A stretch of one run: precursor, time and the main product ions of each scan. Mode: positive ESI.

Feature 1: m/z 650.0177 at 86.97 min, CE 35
"m/z","Relative"
"237.294","23"
"271.213","56"
"437.205","29"
"491.319","90"
"517.384","29"
"561.348","31"
"575.489","28"
"593.500","42"
"595.416","25"
"613.420","27"
"614.743","35"
"631.389","100"
"632.682","84"
"634.027","26"

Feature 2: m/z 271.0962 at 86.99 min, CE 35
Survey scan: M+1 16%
"m/z","Relative"
"202.953","100"

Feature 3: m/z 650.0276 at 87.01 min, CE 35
"m/z","Relative"
"399.233","20"
"475.104","18"
"486.298","14"
"491.197","39"
"501.422","16"
"519.458","16"
"549.568","17"
"560.353","20"
"589.582","24"
"593.198","27"
"603.549","23"
"619.399","15"
"631.468","100"
"633.886","18"

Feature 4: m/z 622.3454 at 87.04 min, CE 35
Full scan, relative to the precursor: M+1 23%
"m/z","Relative"
"177.000","55"
"207.099","12"
"220.896","66"
"237.099","100"
"249.047","18"
"251.139","19"
"265.031","83"
"280.762","21"
"308.916","46"
"322.793","15"
"352.867","15"
"512.896","10"
"514.770","24"
"562.245","9"

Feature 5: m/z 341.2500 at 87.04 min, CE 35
"m/z","Relative"
"121.051","4"
"142.932","3"
"157.084","3"
"169.025","4"
"173.028","5"
"180.950","8"
"209.226","3"
"245.155","3"
"259.051","3"
"295.195","2"
"299.232","5"
"305.230","5"
"313.383","3"
"323.365","100"

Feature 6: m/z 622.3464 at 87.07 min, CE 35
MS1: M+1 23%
"m/z","Relative"
"177.071","43"
"207.080","20"
"208.902","14"
"220.976","82"
"237.109","100"
"249.161","21"
"264.970","85"
"281.122","14"
"308.926","24"
"322.844","10"
"351.018","10"
"352.674","19"
"514.813","32"
"603.666","9"

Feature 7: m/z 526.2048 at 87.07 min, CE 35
"m/z","Relative"
"153.122","33"
"411.245","33"
"441.504","39"
"448.228","32"
"465.444","36"
"466.562","75"
"478.247","48"
"479.398","39"
"481.557","40"
"482.476","36"
"496.727","44"
"507.407","94"
"508.398","100"
"509.283","49"

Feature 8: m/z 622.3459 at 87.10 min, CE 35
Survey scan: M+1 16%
"m/z","Relative"
"177.000","38"
"207.051","25"
"220.989","64"
"237.150","100"
"249.093","25"
"252.869","12"
"265.060","86"
"279.101","11"
"280.971","27"
"308.975","31"
"324.998","17"
"352.941","14"
"514.795","30"
"603.859","12"

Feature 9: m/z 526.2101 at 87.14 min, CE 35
"m/z","Relative"
"297.356","18"
"420.200","19"
"421.986","18"
"434.148","18"
"466.191","20"
"467.304","38"
"478.290","18"
"479.448","30"
"489.512","19"
"491.351","21"
"507.479","25"
"508.484","100"
"509.560","28"
"511.592","29"

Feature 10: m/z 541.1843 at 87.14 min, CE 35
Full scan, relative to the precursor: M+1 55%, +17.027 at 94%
"m/z","Relative"
"193.042","31"
"222.954","33"
"237.014","59"
"294.962","35"
"327.127","43"
"337.013","36"
"341.398","36"
"353.291","55"
"373.273","37"
"423.096","39"
"467.055","37"
"509.369","39"
"522.492","82"
"523.316","100"

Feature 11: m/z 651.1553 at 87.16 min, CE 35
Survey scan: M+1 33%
"m/z","Relative"
"271.055","100"
"403.062","3"
"433.094","4"
"475.179","4"
"519.099","67"
"565.119","8"
"632.656","5"

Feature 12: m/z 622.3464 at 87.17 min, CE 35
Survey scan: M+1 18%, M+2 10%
"m/z","Relative"
"177.012","57"
"221.010","75"
"221.925","51"
"237.140","100"
"238.136","99"
"249.133","23"
"250.094","33"
"264.966","92"
"266.074","41"
"309.038","52"
"310.068","42"
"515.802","22"
"563.230","23"
"605.614","27"

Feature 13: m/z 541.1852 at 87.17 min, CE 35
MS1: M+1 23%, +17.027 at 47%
"m/z","Relative"
"293.359","34"
"309.036","46"
"340.905","47"
"349.219","52"
"351.183","40"
"353.216","44"
"368.106","30"
"393.357","51"
"411.361","30"
"421.461","50"
"427.083","51"
"431.670","53"
"522.630","100"
"523.398","55"

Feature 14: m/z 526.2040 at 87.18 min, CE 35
"m/z","Relative"
"451.348","23"
"457.830","28"
"467.521","40"
"478.149","47"
"478.767","27"
"479.440","43"
"482.491","38"
"483.500","36"
"492.179","30"
"496.470","38"
"497.534","34"
"507.778","100"
"508.421","71"
"516.880","31"

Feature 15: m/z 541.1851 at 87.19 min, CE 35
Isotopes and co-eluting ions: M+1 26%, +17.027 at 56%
"m/z","Relative"
"237.026","18"
"307.321","23"
"311.341","22"
"313.389","16"
"319.966","16"
"337.017","26"
"351.277","16"
"452.382","18"
"481.139","20"
"483.297","59"
"487.293","16"
"502.342","23"
"523.034","100"
"523.743","26"

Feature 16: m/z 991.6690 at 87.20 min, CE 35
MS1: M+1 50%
"m/z","Relative"
"478.319","41"
"496.414","100"
"510.405","8"
"599.242","6"

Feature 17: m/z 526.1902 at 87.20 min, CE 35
"m/z","Relative"
"327.067","33"
"398.202","50"
"409.236","29"
"435.270","28"
"479.523","41"
"489.390","56"
"491.579","36"
"492.414","30"
"493.317","33"
"496.531","35"
"505.692","30"
"507.495","77"
"508.277","29"
"509.335","100"

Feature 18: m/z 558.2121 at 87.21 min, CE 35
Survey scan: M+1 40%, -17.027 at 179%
"m/z","Relative"
"312.967","30"
"383.366","28"
"423.235","82"
"431.493","32"
"490.277","47"
"497.563","38"
"499.516","58"
"505.211","75"
"509.219","33"
"523.064","58"
"529.363","30"
"539.520","100"
"540.556","91"
"541.247","65"

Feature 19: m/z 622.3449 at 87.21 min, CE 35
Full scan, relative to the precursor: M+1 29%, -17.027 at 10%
"m/z","Relative"
"177.038","49"
"178.059","58"
"220.922","99"
"221.923","100"
"237.263","99"
"238.169","58"
"250.160","36"
"264.845","83"
"265.973","79"
"280.920","31"
"309.023","44"
"310.065","34"
"515.609","51"
"604.914","28"

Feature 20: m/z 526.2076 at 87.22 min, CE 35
"m/z","Relative"
"223.142","18"
"246.974","29"
"259.958","26"
"309.352","28"
"316.151","18"
"357.207","35"
"392.409","18"
"424.295","36"
"430.333","29"
"436.105","17"
"467.390","23"
"492.146","21"
"507.554","100"
"508.459","18"

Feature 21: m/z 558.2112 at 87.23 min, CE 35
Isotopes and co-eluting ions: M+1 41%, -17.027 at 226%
"m/z","Relative"
"191.164","21"
"247.243","16"
"295.068","20"
"429.417","22"
"453.218","13"
"469.385","33"
"470.060","15"
"483.526","28"
"484.179","23"
"521.906","16"
"535.241","20"
"539.355","91"
"540.406","100"
"541.283","31"

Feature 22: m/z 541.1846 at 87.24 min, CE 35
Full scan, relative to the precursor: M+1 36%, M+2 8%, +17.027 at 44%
"m/z","Relative"
"203.121","48"
"271.148","44"
"272.155","37"
"291.023","37"
"369.145","45"
"371.364","37"
"437.204","53"
"453.138","66"
"467.156","41"
"481.163","53"
"496.413","35"
"523.378","100"
"524.360","95"
"525.144","56"

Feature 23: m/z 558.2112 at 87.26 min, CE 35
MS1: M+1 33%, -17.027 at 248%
"m/z","Relative"
"214.261","45"
"333.667","23"
"371.093","33"
"401.492","25"
"414.018","23"
"470.275","21"
"497.467","30"
"499.689","26"
"511.585","21"
"521.087","22"
"524.638","27"
"539.377","100"
"540.371","50"
"541.338","75"

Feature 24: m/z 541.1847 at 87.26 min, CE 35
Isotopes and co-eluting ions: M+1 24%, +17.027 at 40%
"m/z","Relative"
"203.088","100"
"204.140","37"
"237.133","37"
"255.140","34"
"272.019","50"
"277.033","43"
"281.200","44"
"353.247","52"
"406.932","42"
"411.336","34"
"450.968","41"
"484.415","39"
"523.177","87"
"524.942","96"

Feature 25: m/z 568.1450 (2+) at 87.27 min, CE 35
"m/z","Relative"
"203.097","34"
"271.051","19"
"330.870","46"
"364.327","14"
"364.950","29"
"398.819","80"
"432.089","10"
"432.834","100"
"499.605","14"
"533.626","99"
"728.014","9"
"729.085","11"
"795.940","45"
"796.899","42"

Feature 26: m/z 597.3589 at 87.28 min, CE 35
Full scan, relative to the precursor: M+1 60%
"m/z","Relative"
"202.999","8"
"279.279","7"
"281.207","8"
"327.235","36"
"462.112","100"
"495.606","23"
"509.449","9"
"529.305","27"
"537.195","8"
"538.950","10"
"562.631","22"
"563.583","29"
"579.472","22"
"587.042","6"

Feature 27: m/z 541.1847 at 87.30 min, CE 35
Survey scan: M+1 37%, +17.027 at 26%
"m/z","Relative"
"312.254","27"
"323.291","23"
"341.418","23"
"383.881","24"
"393.368","25"
"453.750","28"
"455.849","24"
"466.444","35"
"467.364","30"
"479.121","26"
"481.268","54"
"506.671","56"
"523.351","100"
"524.425","93"

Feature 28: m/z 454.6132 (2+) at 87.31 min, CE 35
"m/z","Relative"
"202.079","11"
"325.059","5"
"396.579","7"
"399.770","7"
"412.317","16"
"413.150","63"
"420.027","10"
"427.097","5"
"430.712","9"
"433.982","100"
"436.176","23"
"437.298","7"
"638.033","5"
"869.523","5"

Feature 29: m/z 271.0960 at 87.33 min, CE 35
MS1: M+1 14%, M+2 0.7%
"m/z","Relative"
"203.019","100"

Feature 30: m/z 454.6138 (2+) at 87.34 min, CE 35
"m/z","Relative"
"202.014","9"
"217.873","7"
"312.373","8"
"313.170","8"
"386.171","9"
"393.092","8"
"408.055","10"
"411.962","19"
"413.110","100"
"419.224","12"
"420.695","7"
"434.007","84"
"436.248","30"
"437.356","11"

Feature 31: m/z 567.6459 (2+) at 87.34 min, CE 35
"m/z","Relative"
"202.986","30"
"270.960","13"
"330.528","13"
"331.140","28"
"364.231","7"
"364.841","35"
"398.827","65"
"432.773","100"
"499.377","13"
"533.641","76"
"727.939","7"
"728.989","10"
"796.020","30"
"796.974","44"

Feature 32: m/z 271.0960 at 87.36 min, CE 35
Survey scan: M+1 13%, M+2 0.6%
"m/z","Relative"
"202.950","100"

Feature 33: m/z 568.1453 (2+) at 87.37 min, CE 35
"m/z","Relative"
"203.068","30"
"270.960","18"
"330.521","12"
"331.160","34"
"364.421","15"
"365.077","36"
"398.423","17"
"399.043","42"
"432.794","100"
"499.823","13"
"533.456","52"
"534.101","33"
"796.053","33"
"796.986","41"

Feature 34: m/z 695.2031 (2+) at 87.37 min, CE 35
"m/z","Relative"
"525.940","3"
"559.947","100"
"659.280","2"
"677.507","3"

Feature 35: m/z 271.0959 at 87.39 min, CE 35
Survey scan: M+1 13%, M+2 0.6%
"m/z","Relative"
"202.957","100"

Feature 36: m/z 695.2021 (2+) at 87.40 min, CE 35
"m/z","Relative"
"425.125","3"
"560.008","100"
"634.658","2"
"659.289","2"
"676.594","3"

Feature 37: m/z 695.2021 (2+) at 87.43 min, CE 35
"m/z","Relative"
"526.044","2"
"560.058","100"
"635.259","2"

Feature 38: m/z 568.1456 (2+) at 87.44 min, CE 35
"m/z","Relative"
"202.988","24"
"271.079","13"
"330.997","28"
"331.703","9"
"364.994","40"
"398.855","54"
"399.532","15"
"432.394","11"
"433.189","100"
"533.381","24"
"534.077","37"
"796.082","23"
"797.002","38"
"797.969","11"

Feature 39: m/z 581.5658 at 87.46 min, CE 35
"m/z","Relative"
"291.209","19"
"337.352","27"
"363.212","21"
"407.338","26"
"437.293","24"
"449.405","20"
"521.326","50"
"523.274","17"
"535.310","31"
"537.114","22"
"545.368","32"
"546.449","31"
"563.499","100"
"564.478","22"

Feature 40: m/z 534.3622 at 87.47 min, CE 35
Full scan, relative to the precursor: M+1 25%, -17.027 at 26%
"m/z","Relative"
"296.298","22"
"330.375","16"
"355.013","28"
"365.286","16"
"398.896","100"
"432.494","19"
"433.254","25"
"460.014","16"
"465.419","25"
"474.662","19"
"476.536","22"
"491.374","33"
"498.816","14"
"516.402","47"

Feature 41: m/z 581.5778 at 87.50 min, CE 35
"m/z","Relative"
"287.248","22"
"322.940","9"
"347.219","11"
"351.235","11"
"375.378","9"
"411.381","8"
"453.268","10"
"463.412","15"
"519.080","9"
"521.291","26"
"523.367","9"
"537.494","11"
"563.295","100"
"564.123","9"

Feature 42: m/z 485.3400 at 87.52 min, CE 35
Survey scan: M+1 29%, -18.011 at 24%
"m/z","Relative"
"257.194","29"
"271.163","24"
"313.185","25"
"343.209","38"
"345.270","30"
"357.296","43"
"359.201","58"
"383.254","23"
"386.136","33"
"387.285","73"
"401.408","46"
"429.405","25"
"457.492","85"
"467.403","100"

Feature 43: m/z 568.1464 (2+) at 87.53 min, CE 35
"m/z","Relative"
"202.984","25"
"270.940","16"
"331.000","35"
"364.836","32"
"365.606","9"
"398.869","61"
"399.540","14"
"432.449","13"
"433.142","100"
"499.635","12"
"533.799","74"
"795.897","20"
"796.924","40"
"797.929","17"

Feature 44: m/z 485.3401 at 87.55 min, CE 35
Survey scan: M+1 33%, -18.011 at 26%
"m/z","Relative"
"329.334","16"
"331.156","26"
"343.164","18"
"351.183","14"
"357.326","17"
"359.351","46"
"373.299","24"
"386.268","17"
"387.331","40"
"401.393","27"
"429.252","17"
"443.456","16"
"457.437","59"
"467.365","100"

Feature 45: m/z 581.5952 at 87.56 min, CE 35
"m/z","Relative"
"287.238","36"
"307.207","21"
"311.331","22"
"325.074","19"
"377.127","22"
"440.519","19"
"453.425","21"
"483.438","27"
"496.974","34"
"513.285","21"
"521.301","55"
"535.497","21"
"553.369","21"
"563.280","100"

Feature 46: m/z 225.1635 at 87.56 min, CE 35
"m/z","Relative"
"91.011","12"
"117.078","12"
"129.039","26"
"130.991","9"
"141.029","63"
"142.972","14"
"153.037","21"
"154.006","27"
"155.021","100"
"166.978","13"
"167.995","15"
"169.014","74"
"183.064","45"
"197.180","21"

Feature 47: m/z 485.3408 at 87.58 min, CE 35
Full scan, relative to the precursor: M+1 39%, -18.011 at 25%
"m/z","Relative"
"331.352","16"
"341.316","18"
"343.268","42"
"355.280","22"
"357.239","28"
"359.280","36"
"373.237","17"
"386.285","17"
"387.366","36"
"401.297","30"
"429.383","27"
"439.468","24"
"457.416","53"
"467.464","100"

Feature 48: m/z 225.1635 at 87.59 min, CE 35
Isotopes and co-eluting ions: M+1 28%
"m/z","Relative"
"105.005","11"
"116.928","12"
"129.071","24"
"141.024","58"
"143.128","15"
"152.989","18"
"154.022","32"
"155.005","100"
"167.029","14"
"168.003","11"
"169.019","69"
"183.031","39"
"184.133","10"
"197.081","21"

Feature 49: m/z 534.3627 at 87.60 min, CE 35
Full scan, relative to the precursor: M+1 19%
"m/z","Relative"
"184.078","17"
"185.194","15"
"253.150","15"
"282.325","15"
"283.302","23"
"372.254","14"
"450.240","13"
"475.120","12"
"476.536","11"
"498.961","32"
"500.093","27"
"502.823","24"
"516.463","100"
"517.431","25"

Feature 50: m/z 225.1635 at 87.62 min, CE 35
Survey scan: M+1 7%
"m/z","Relative"
"90.939","12"
"104.948","12"
"116.967","14"
"128.946","27"
"140.999","61"
"142.997","12"
"152.973","25"
"154.020","33"
"155.034","100"
"167.054","15"
"168.067","19"
"169.075","71"
"183.109","38"
"197.190","18"

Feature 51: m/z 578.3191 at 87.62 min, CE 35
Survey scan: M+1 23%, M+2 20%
"m/z","Relative"
"165.011","13"
"176.972","36"
"207.114","13"
"208.939","16"
"220.992","37"
"237.098","100"
"252.986","33"
"264.986","68"
"280.979","34"
"309.028","33"
"324.966","18"
"352.778","15"
"468.785","18"
"470.771","65"

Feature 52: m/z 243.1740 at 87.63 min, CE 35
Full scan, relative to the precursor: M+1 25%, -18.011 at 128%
"m/z","Relative"
"80.881","60"
"90.961","56"
"116.886","37"
"130.987","86"
"141.021","36"
"144.997","85"
"159.089","100"
"169.055","42"
"173.167","60"
"215.096","37"
"222.040","63"
"225.246","39"
"228.184","40"
"230.876","35"

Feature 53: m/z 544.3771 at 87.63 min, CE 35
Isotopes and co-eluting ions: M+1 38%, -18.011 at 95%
"m/z","Relative"
"364.407","6"
"398.402","6"
"402.185","6"
"412.432","5"
"416.321","30"
"434.441","11"
"482.883","7"
"485.250","25"
"498.539","22"
"502.968","7"
"508.716","6"
"516.439","10"
"526.376","100"
"527.313","11"

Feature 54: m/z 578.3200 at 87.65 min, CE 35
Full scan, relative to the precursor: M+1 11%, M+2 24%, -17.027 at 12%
"m/z","Relative"
"165.057","15"
"176.979","39"
"207.136","13"
"220.883","47"
"237.006","100"
"249.108","12"
"251.074","16"
"253.048","25"
"264.947","60"
"280.908","33"
"309.006","35"
"324.909","15"
"352.821","16"
"470.977","52"

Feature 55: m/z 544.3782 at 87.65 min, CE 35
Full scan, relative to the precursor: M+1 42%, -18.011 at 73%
"m/z","Relative"
"233.090","8"
"288.223","7"
"398.284","11"
"408.774","14"
"416.158","19"
"434.390","8"
"484.257","9"
"485.243","33"
"498.484","26"
"503.174","7"
"509.154","9"
"516.370","8"
"526.440","100"
"527.309","15"

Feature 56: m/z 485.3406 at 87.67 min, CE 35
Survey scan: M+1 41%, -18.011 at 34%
"m/z","Relative"
"256.962","13"
"271.176","11"
"284.125","14"
"332.289","11"
"344.425","25"
"359.326","15"
"360.408","18"
"370.294","22"
"384.290","18"
"402.400","26"
"430.331","12"
"440.340","10"
"458.307","41"
"468.301","100"

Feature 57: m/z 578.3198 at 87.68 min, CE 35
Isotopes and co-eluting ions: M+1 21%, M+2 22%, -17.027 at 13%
"m/z","Relative"
"164.856","19"
"177.065","41"
"209.025","14"
"220.898","49"
"237.138","100"
"251.077","13"
"252.998","29"
"264.979","52"
"281.029","23"
"308.821","39"
"325.014","18"
"468.965","16"
"470.287","16"
"470.934","52"

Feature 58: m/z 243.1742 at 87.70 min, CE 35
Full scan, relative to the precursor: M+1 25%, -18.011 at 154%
"m/z","Relative"
"80.964","69"
"106.932","50"
"116.969","49"
"131.053","86"
"132.892","25"
"141.051","25"
"145.105","85"
"159.028","100"
"169.129","26"
"173.164","69"
"187.190","24"
"201.093","26"
"215.162","34"
"225.184","31"

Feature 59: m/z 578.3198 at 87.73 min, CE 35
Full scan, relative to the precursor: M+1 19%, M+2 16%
"m/z","Relative"
"177.028","53"
"208.934","27"
"220.944","43"
"237.022","100"
"238.117","60"
"253.020","26"
"264.900","67"
"266.005","28"
"280.959","35"
"281.885","23"
"309.074","45"
"470.037","23"
"470.977","76"
"471.967","51"

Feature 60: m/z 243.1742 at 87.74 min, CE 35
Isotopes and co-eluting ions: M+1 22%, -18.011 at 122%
"m/z","Relative"
"78.982","24"
"80.970","47"
"90.984","25"
"106.972","31"
"116.986","41"
"121.025","19"
"129.051","21"
"130.980","52"
"145.041","83"
"155.069","21"
"158.963","100"
"173.061","61"
"215.105","43"
"225.051","40"

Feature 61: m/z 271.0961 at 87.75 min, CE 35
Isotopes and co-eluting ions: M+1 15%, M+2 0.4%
"m/z","Relative"
"202.989","100"

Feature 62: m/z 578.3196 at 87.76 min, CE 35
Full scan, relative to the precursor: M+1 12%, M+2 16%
"m/z","Relative"
"176.982","47"
"207.045","23"
"209.001","22"
"220.966","55"
"237.079","100"
"238.075","60"
"253.009","30"
"264.876","70"
"265.964","24"
"280.922","30"
"308.950","52"
"470.132","25"
"471.003","82"
"472.029","41"

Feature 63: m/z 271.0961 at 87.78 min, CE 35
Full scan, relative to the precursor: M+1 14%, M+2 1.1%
"m/z","Relative"
"202.977","100"

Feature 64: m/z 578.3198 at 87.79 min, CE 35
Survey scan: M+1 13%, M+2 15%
"m/z","Relative"
"177.050","43"
"209.021","25"
"220.911","49"
"237.094","100"
"238.042","47"
"252.917","24"
"264.949","67"
"266.029","29"
"281.005","37"
"308.887","46"
"324.875","22"
"468.723","24"
"470.928","90"
"471.935","41"

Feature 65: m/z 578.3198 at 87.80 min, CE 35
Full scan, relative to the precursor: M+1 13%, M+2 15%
"m/z","Relative"
"177.002","27"
"237.023","22"
"238.062","34"
"239.150","34"
"269.233","29"
"287.114","93"
"312.315","30"
"341.171","100"
"392.203","22"
"410.175","78"
"439.404","37"
"471.085","30"
"472.107","27"
"482.240","24"

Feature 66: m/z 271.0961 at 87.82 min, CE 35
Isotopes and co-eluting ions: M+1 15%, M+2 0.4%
"m/z","Relative"
"203.004","100"

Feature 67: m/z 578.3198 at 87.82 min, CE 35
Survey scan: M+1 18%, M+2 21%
"m/z","Relative"
"238.067","30"
"239.040","37"
"264.950","33"
"267.031","20"
"269.199","26"
"287.180","83"
"312.156","36"
"341.202","100"
"410.289","75"
"439.364","29"
"470.974","24"
"471.900","24"
"472.787","31"
"482.190","33"

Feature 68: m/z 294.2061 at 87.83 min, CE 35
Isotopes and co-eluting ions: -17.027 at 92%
"m/z","Relative"
"152.114","8"
"159.938","7"
"178.230","7"
"194.146","7"
"215.849","7"
"232.131","5"
"234.184","9"
"234.816","5"
"238.039","13"
"259.181","9"
"266.221","27"
"276.212","100"
"277.073","52"
"278.991","9"

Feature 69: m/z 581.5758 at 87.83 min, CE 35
"m/z","Relative"
"238.939","43"
"287.056","59"
"288.253","79"
"341.164","86"
"342.236","100"
"407.286","33"
"410.273","37"
"411.289","77"
"440.358","36"
"471.901","40"
"473.997","37"
"483.201","44"
"521.197","49"
"563.271","84"

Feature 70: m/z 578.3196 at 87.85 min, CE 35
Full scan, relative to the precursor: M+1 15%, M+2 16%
"m/z","Relative"
"220.954","19"
"237.102","23"
"239.103","37"
"265.095","18"
"266.986","22"
"269.295","36"
"287.226","100"
"312.267","46"
"341.300","97"
"392.293","20"
"410.273","73"
"439.244","30"
"472.897","20"
"482.144","39"

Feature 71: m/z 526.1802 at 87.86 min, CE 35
"m/z","Relative"
"186.091","51"
"281.992","18"
"370.870","31"
"386.464","22"
"413.275","20"
"424.002","20"
"437.262","18"
"452.185","16"
"470.375","30"
"480.836","35"
"481.694","20"
"491.348","29"
"507.500","100"
"508.523","76"

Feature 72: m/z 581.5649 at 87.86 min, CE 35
"m/z","Relative"
"269.231","29"
"287.220","72"
"288.247","61"
"341.217","50"
"342.267","100"
"410.292","38"
"411.220","71"
"440.327","56"
"465.365","33"
"474.067","26"
"482.317","26"
"483.336","35"
"521.379","42"
"563.340","61"

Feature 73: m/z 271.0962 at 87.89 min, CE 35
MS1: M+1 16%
"m/z","Relative"
"203.004","45"
"204.014","100"

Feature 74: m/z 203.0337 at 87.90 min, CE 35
"m/z","Relative"
"94.937","2"
"106.991","2"
"109.062","3"
"118.993","4"
"131.023","24"
"133.071","7"
"147.007","51"
"158.977","100"
"160.961","5"
"175.036","31"

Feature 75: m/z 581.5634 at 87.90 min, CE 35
"m/z","Relative"
"269.213","29"
"287.196","100"
"288.353","92"
"312.276","39"
"313.262","30"
"341.244","41"
"342.278","90"
"392.325","31"
"411.339","64"
"465.143","49"
"482.889","30"
"521.305","28"
"545.640","29"
"563.286","53"

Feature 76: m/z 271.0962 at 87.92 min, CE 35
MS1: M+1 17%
"m/z","Relative"
"202.972","46"
"204.060","100"
"254.269","6"

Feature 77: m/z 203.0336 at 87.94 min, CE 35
"m/z","Relative"
"94.983","3"
"106.996","3"
"109.077","2"
"119.024","6"
"131.037","22"
"132.936","7"
"146.948","56"
"159.083","100"
"161.060","4"
"174.985","30"
"185.124","4"

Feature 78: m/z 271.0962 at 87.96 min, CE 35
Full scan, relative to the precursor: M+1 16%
"m/z","Relative"
"202.996","55"
"203.973","100"
"216.064","2"
"254.299","3"

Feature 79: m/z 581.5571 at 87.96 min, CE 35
"m/z","Relative"
"239.133","28"
"266.999","26"
"287.271","75"
"288.208","65"
"313.227","25"
"341.281","54"
"342.251","100"
"393.336","43"
"410.200","43"
"411.154","66"
"440.320","33"
"483.120","34"
"521.204","31"
"563.137","88"

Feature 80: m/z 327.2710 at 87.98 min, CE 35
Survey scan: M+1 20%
"m/z","Relative"
"174.919","4"
"183.021","6"
"213.111","4"
"229.098","4"
"239.183","4"
"250.908","14"
"252.858","30"
"254.913","7"
"270.151","6"
"283.193","6"
"293.151","6"
"298.042","5"
"311.256","100"
"312.296","7"

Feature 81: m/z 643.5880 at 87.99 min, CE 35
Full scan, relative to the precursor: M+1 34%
"m/z","Relative"
"254.297","27"
"285.064","33"
"323.175","33"
"339.290","55"
"341.184","28"
"395.281","36"
"411.301","36"
"421.467","42"
"569.426","60"
"574.238","37"
"586.218","28"
"596.895","34"
"608.008","41"
"625.495","100"

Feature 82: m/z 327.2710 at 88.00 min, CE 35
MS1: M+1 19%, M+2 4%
"m/z","Relative"
"136.912","7"
"175.003","9"
"250.996","15"
"252.970","24"
"255.078","21"
"265.231","5"
"268.231","4"
"269.128","6"
"270.119","5"
"293.254","7"
"297.215","6"
"311.118","100"
"312.131","5"
"314.333","5"

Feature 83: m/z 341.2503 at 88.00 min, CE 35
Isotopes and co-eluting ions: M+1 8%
"m/z","Relative"
"120.852","4"
"135.101","3"
"159.044","3"
"169.113","2"
"181.119","7"
"209.125","2"
"223.248","3"
"243.127","2"
"247.253","6"
"295.196","2"
"299.194","3"
"305.136","4"
"313.352","2"
"323.189","100"

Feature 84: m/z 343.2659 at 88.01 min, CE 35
"m/z","Relative"
"122.961","3"
"211.076","3"
"245.137","4"
"247.135","3"
"297.899","2"
"301.326","3"
"307.176","4"
"314.329","9"
"325.206","100"
"326.107","3"

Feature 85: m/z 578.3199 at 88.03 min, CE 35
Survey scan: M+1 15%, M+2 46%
"m/z","Relative"
"165.065","23"
"177.040","53"
"208.937","37"
"220.995","79"
"237.129","100"
"249.062","20"
"251.065","17"
"252.918","32"
"264.986","82"
"281.023","50"
"308.957","64"
"353.020","21"
"468.710","23"
"470.946","63"

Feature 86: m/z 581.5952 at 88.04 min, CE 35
"m/z","Relative"
"287.260","62"
"288.361","26"
"313.364","33"
"321.364","26"
"341.211","26"
"342.215","77"
"393.402","33"
"410.494","28"
"411.242","59"
"521.321","36"
"523.352","28"
"537.242","28"
"563.235","100"
"564.186","38"

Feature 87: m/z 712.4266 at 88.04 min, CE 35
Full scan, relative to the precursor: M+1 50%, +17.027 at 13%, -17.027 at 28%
"m/z","Relative"
"283.154","18"
"325.365","8"
"515.210","100"
"515.861","16"
"532.074","16"
"538.160","8"
"548.361","8"
"556.598","9"
"599.493","50"
"600.438","24"
"647.644","8"
"666.079","10"
"693.922","8"
"694.600","9"

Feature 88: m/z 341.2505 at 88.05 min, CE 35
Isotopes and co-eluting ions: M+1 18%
"m/z","Relative"
"121.080","3"
"134.972","5"
"172.996","2"
"181.146","6"
"183.149","3"
"187.179","3"
"245.195","2"
"247.294","5"
"295.294","3"
"299.191","3"
"305.152","4"
"323.234","100"

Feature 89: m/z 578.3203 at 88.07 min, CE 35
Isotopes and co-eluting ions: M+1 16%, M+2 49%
"m/z","Relative"
"176.931","34"
"207.095","15"
"208.961","19"
"220.897","49"
"237.085","100"
"252.955","21"
"264.955","71"
"280.890","28"
"309.024","23"
"324.850","24"
"470.345","19"
"471.048","54"
"559.412","19"
"560.371","22"

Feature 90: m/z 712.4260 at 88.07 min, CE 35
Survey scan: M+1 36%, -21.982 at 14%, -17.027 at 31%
"m/z","Relative"
"209.215","4"
"221.005","5"
"283.242","14"
"307.363","7"
"389.144","4"
"515.316","100"
"532.549","10"
"599.538","11"
"600.548","16"
"650.127","6"
"652.453","7"
"676.941","7"
"693.112","4"
"694.656","10"

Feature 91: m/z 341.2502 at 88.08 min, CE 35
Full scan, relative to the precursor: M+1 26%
"m/z","Relative"
"121.093","4"
"135.128","3"
"157.072","3"
"173.090","3"
"181.113","6"
"183.157","3"
"187.000","3"
"243.166","2"
"245.231","3"
"247.265","5"
"299.200","3"
"305.275","5"
"313.369","3"
"323.232","100"

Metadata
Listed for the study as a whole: Petroselinum crispum, blank sample
Mass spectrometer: LTQ-FT (Thermo Fisher Scientific)
Sample: organism: Petroselinum crispum; tissue: shoot; treatment: greenhouse grown
Project: LC-MS analysis of parsley
